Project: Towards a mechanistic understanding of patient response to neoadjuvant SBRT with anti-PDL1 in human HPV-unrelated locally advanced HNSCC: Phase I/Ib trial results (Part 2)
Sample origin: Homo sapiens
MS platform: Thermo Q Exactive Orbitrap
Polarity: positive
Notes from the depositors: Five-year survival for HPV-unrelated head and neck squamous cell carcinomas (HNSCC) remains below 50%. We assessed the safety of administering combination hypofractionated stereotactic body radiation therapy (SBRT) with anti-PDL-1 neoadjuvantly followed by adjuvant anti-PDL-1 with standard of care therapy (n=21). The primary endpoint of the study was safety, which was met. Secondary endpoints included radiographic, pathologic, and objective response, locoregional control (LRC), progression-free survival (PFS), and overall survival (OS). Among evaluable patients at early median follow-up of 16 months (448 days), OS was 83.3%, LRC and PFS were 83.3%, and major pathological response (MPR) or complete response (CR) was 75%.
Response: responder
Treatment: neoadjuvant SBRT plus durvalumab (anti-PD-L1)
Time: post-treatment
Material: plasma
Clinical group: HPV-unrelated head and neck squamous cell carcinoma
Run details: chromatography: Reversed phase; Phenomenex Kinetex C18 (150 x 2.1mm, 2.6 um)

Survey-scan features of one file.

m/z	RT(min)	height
731.855	0.69	5.3e6
745.871	0.69	4.7e6
729.839	0.69	3.1e6
188.070	0.69	1.4e6
205.097	0.69	1.3e6
441.978	0.69	1.2e6
795.850	0.69	1.2e6
440.980	0.69	1.1e6
308.021	0.69	1.0e6
437.972	0.69	8.7e5
293.097	0.69	7.3e5
727.835	0.69	5.4e5
438.979	0.69	5.1e5
779.855	0.70	9.6e5
290.978	0.70	5.4e5
828.785	0.70	1.1e7
760.845	0.70	1.5e6
652.732	0.70	1.3e6
703.824	0.70	1.1e6
761.826	0.70	7.2e5
636.758	0.71	3.8e7
850.767	0.71	2.8e6
102.034	0.71	7.3e5
212.143	0.71	5.3e5
84.081	0.72	1.7e7
658.739	0.72	2.5e6
80.948	0.72	1.1e6
170.096	0.72	9.2e5
614.776	0.73	2.6e7
360.967	0.73	1.9e7
646.802	0.73	1.1e7
233.055	0.73	3.2e6
674.833	0.73	2.2e6
674.808	0.73	1.1e6
318.956	0.73	7.9e5
140.011	0.75	5.4e5
631.802	0.75	1.1e8
712.752	0.75	6.6e5
83.060	0.77	1.8e7
236.998	0.78	7.6e6
215.016	0.78	6.4e7
429.024	0.78	2.7e6
110.020	0.80	4.9e5
88.076	0.81	8.4e5
182.029	0.82	6.3e5
204.123	0.85	2.6e6
169.036	0.85	5.3e5
210.061	0.87	6.8e7
193.034	0.87	1.5e7
129.018	0.87	9.8e6
175.024	0.87	9.5e6
147.029	0.87	8.5e6
139.002	0.87	5.7e6
437.972	0.87	3.1e6
182.081	0.87	3.0e6
407.042	0.87	2.6e6
441.978	0.87	2.6e6
157.013	0.87	2.1e6
440.980	0.87	2.0e6
293.097	0.87	1.5e6
111.008	0.87	1.3e6
428.977	0.87	1.2e6
409.019	0.87	1.0e6
136.076	0.87	8.6e5
153.041	0.87	8.1e5
442.975	0.87	7.7e5
505.906	0.87	7.5e5
795.850	0.87	5.8e5
165.055	0.87	5.7e5
230.990	0.87	5.6e5
402.087	0.87	5.5e5
659.834	0.88	9.9e6
130.050	0.88	2.2e6
290.978	0.89	1.2e6
287.979	0.89	5.3e5
289.980	0.89	7.5e5
745.871	0.90	1.7e6
102.091	0.93	1.6e6
168.013	0.94	4.7e5
242.982	0.94	1.5e6
132.102	0.95	8.4e6
125.107	0.95	1.1e6
153.998	0.95	5.7e5
80.049	1.08	3.3e6
82.065	1.08	1.2e6
99.512	1.08	9.8e5
143.040	1.08	7.9e5
224.076	1.20	5.0e5
85.076	1.21	5.3e5
185.983	1.21	2.1e6
184.985	1.21	1.2e6
182.985	1.21	1.0e6
175.954	1.21	5.6e5
116.962	1.29	5.0e5
98.512	1.30	8.2e5
139.982	1.35	2.0e6
113.964	1.35	7.4e5
158.961	1.35	6.0e5
102.091	1.48	1.4e6
166.086	1.52	3.2e6
100.076	1.52	4.7e5
120.081	1.54	1.6e6
279.159	1.55	5.8e5
615.779	1.55	5.4e5
360.967	1.59	3.6e6
233.055	1.59	4.7e5
631.802	1.61	5.0e7
614.776	1.61	4.2e6
636.758	1.62	1.8e6
505.906	1.62	1.7e6
87.080	1.64	2.1e6
105.091	1.64	8.0e5
149.023	1.64	6.4e5
102.128	1.69	9.8e5
194.117	1.69	4.8e5
121.966	1.72	1.6e6
123.964	1.72	7.0e5
144.982	1.72	3.7e7
100.011	1.72	1.8e6
103.955	1.72	1.5e6
232.154	1.72	1.0e6
105.954	1.72	6.5e5
268.154	1.73	1.3e7
188.070	1.73	1.2e7
205.097	1.73	9.9e6
185.128	1.73	5.3e6
140.986	1.73	1.5e6
239.149	1.73	1.2e6
157.083	1.73	1.0e6
163.133	1.73	8.8e5
135.102	1.73	7.9e5
146.118	1.73	6.8e5
126.091	1.73	6.3e5
284.185	1.73	5.5e5
146.060	1.73	5.3e5
117.091	1.73	4.9e5
152.128	1.73	4.7e5
181.072	1.73	4.5e6
300.201	1.73	1.1e6
261.144	1.73	6.3e5
283.175	1.73	6.2e5
209.138	1.73	5.7e5
216.981	1.73	5.2e5
242.011	1.73	4.7e5
344.228	1.74	2.0e6
245.009	1.74	1.3e6
129.055	1.74	9.8e5
244.011	1.74	9.5e5
101.060	1.74	8.4e5
158.118	1.74	7.4e5
111.044	1.74	6.5e5
285.037	1.74	6.4e5
505.906	1.74	6.0e5
169.047	1.74	5.4e5
147.065	1.74	5.4e5
247.144	1.74	1.8e6
388.254	1.74	1.3e6
246.170	1.74	1.1e6
373.092	1.74	4.9e5
432.280	1.75	1.0e6
207.149	1.75	7.8e5
343.082	1.75	4.7e5
355.081	1.75	6.4e6
476.305	1.75	7.1e5
312.064	1.75	6.2e5
235.180	1.76	2.1e7
80.049	1.76	4.8e6
82.065	1.76	2.2e6
223.154	1.76	6.6e5
241.203	1.76	6.2e5
287.100	1.76	5.1e5
195.087	1.77	8.7e6
265.118	1.77	7.8e6
268.190	1.77	5.3e6
260.185	1.77	1.2e6
304.211	1.77	9.1e5
585.270	1.77	7.4e5
130.050	1.77	6.0e5
267.180	1.77	6.0e5
79.042	1.77	5.6e5
84.081	1.77	5.4e7
129.102	1.77	1.3e6
243.134	1.77	1.0e6
187.096	1.78	1.1e8
205.107	1.78	1.5e7
227.089	1.78	1.4e7
222.133	1.78	2.4e6
148.984	1.78	1.5e6
303.050	1.78	8.5e5
302.053	1.78	7.9e5
169.086	1.78	4.9e5
129.054	1.78	2.8e6
101.060	1.78	2.1e6
111.044	1.78	1.8e6
139.075	1.78	1.8e6
147.065	1.78	1.1e6
595.348	1.78	8.0e5
83.049	1.78	5.1e5
455.036	1.79	1.7e8
323.055	1.79	1.5e7
